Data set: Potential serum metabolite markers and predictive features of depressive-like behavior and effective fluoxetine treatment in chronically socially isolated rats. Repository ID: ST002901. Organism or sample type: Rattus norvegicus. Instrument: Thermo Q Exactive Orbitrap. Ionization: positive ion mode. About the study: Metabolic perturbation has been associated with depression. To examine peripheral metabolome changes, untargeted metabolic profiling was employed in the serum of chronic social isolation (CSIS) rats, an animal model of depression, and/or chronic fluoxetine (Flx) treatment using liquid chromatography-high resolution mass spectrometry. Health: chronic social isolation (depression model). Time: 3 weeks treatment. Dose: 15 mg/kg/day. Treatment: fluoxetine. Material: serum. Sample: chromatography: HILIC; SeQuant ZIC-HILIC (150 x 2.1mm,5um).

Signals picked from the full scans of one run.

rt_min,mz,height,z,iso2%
12.74,130.097,1.2e5,-,-
12.74,153.064,1.1e5,-,-
12.74,143.081,5.4e4,-,-
12.74,83.081,5.1e4,-,-
12.74,140.082,2.6e4,-,-
12.74,95.056,2.4e4,-,-
12.74,72.044,2.1e4,-,-
12.74,254.094,2.1e4,-,-
12.80,220.066,8.5e5,1,-
12.80,83.058,5.4e5,-,-
12.80,122.081,4.0e5,-,-
12.80,176.113,1.5e5,-,-
12.80,127.050,2.6e4,-,-
12.80,760.578,2.1e4,-,-
12.85,286.139,2.9e5,-,-
12.85,288.074,1.9e5,-,-
12.85,270.064,1.8e5,-,-
12.85,191.066,9.5e4,-,-
12.85,81.042,6.2e4,-,-
12.85,288.053,5.6e4,-,-
12.85,310.056,3.2e4,-,-
12.85,288.191,2.6e4,-,-
12.85,195.993,2.3e4,-,-
12.90,84.081,6.3e5,-,-
12.90,130.159,4.7e5,-,-
12.90,125.015,3.5e5,-,-
12.90,401.173,2.7e5,-,-
12.90,138.055,6.2e4,-,-
12.90,81.047,5.5e4,-,-
12.90,142.117,3.7e4,-,-
12.96,270.100,7.2e5,-,-
12.96,266.159,3.8e5,-,-
12.96,89.068,1.5e5,-,-
12.96,651.244,1.4e5,-,-
12.96,834.887,1.2e5,2,-
12.96,274.091,1.1e5,-,-
12.96,634.217,9.4e4,-,-
12.96,454.154,8.4e4,-,-
12.96,292.102,8.2e4,-,-
12.96,656.199,7.5e4,-,-
